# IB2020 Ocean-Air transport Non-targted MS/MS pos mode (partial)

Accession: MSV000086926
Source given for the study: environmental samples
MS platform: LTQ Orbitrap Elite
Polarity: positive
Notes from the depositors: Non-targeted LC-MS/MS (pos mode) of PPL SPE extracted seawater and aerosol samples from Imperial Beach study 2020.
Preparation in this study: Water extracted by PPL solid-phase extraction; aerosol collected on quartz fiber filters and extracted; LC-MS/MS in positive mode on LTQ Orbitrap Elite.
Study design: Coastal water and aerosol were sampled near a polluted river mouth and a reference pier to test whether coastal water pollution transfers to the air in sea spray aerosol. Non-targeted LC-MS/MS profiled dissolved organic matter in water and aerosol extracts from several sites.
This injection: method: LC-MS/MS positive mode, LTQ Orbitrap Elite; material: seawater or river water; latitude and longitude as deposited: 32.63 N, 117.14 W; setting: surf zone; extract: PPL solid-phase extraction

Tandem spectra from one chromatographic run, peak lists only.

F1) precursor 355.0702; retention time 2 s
73.0467 8
91.0570 100
114.0732 5
136.0976 3
268.9781 34
285.0091 84
286.9890 25
303.0198 56
304.9995 7
355.0695 76

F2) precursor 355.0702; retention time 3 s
60.9206 3
73.0465 9
91.0568 100
109.0673 4
114.0727 8
266.9975 4
268.9777 36
285.0084 78
286.9881 26
303.0194 44
304.9986 6
355.0687 79

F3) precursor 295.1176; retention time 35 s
80.9473 100
82.9443 59
295.1140 27

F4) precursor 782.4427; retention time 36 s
80.9472 22
82.9442 9
138.9057 4
196.8642 24
198.8613 26
200.8581 7
254.8226 59
256.8197 100
258.8166 39
312.7812 12
314.7780 33
316.7745 17
370.7397 8
372.7362 28
374.7327 23
376.7271 5
430.6965 11
432.6903 13
434.6884 5

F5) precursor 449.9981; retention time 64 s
59.0600 21
188.0705 5
193.0549 3
220.0418 5
221.0498 54
264.0312 7
265.0396 100
432.1384 5
449.9976 21

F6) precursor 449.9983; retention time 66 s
59.0600 20
188.0701 5
220.0422 6
221.0498 56
264.0314 8
265.0394 100
449.9970 22

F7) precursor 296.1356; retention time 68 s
206.0805 15
208.0966 12
222.0792 14
232.0597 23
232.0968 27
234.0751 21
236.0921 20
236.1265 14
250.0685 55
250.1088 43
251.1035 25
260.0550 22
260.0910 42
278.0623 56
278.1003 100
278.1403 36
279.0980 35

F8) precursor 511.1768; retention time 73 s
81.0337 12
83.0492 13
85.0285 16
97.0283 12
111.0439 14
117.0102 10
131.0340 19
131.0852 18
143.0853 11
147.0809 14
161.0970 11
165.0128 45
165.0904 31
167.0619 13
181.0497 22
189.0510 23
191.0294 17
195.0653 13
199.0595 44
207.0653 10
215.0652 47
217.0702 58
225.0763 20
231.0863 18
233.0767 43
243.0860 37
257.1021 12
261.0957 51
269.1026 21
277.1061 10
287.1119 100
295.1187 10
373.1637 16
447.1392 10
493.1676 28
511.1781 52

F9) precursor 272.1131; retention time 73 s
100.0751 8
124.0748 8
148.0755 8
152.0699 10
154.0862 7
156.1017 7
166.0857 7
168.0641 8
170.0801 7
172.0964 32
176.0694 16
178.0859 66
180.0655 7
180.1013 26
190.0856 6
192.1017 11
194.0804 26
198.0757 9
198.1115 14
204.0653 21
206.0804 15
208.0961 67
210.1116 10
212.0910 13
212.1279 15
213.1217 19
218.0808 14
222.0752 16
224.0914 27
226.0701 11
226.1063 100
236.0910 73
240.0854 8
254.0661 15
254.1015 74
254.1369 17

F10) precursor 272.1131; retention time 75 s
100.0754 3
125.0603 2
126.0914 2
148.0755 3
153.0551 2
154.0867 2
166.0854 3
168.0657 2
170.0813 2
172.0963 9
176.0697 6
178.0858 18
180.1015 8
190.0866 2
192.1006 3
194.0808 6
198.0760 2
198.1115 3
204.0651 5
206.0816 5
208.0963 19
210.1123 4
212.0912 3
212.1281 2
213.1233 3
218.0809 4
222.0751 6
224.0913 7
226.0723 2
226.1065 30
236.0913 19
240.0866 2
254.0650 2
254.1010 18
254.1352 4
272.1099 100

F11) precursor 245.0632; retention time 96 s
100.1116 1
187.0570 2
199.0752 1
199.1113 1
209.1647 1
245.0624 100

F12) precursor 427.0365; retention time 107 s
212.0547 4
239.1022 3
241.1181 4
244.0798 4
251.1028 2
253.1178 2
257.0773 3
269.1125 78
271.1281 29
283.1294 3
285.1078 6
299.1231 12
300.1309 7
363.1190 4
381.1262 3
391.1113 3
409.1205 7
427.0353 100
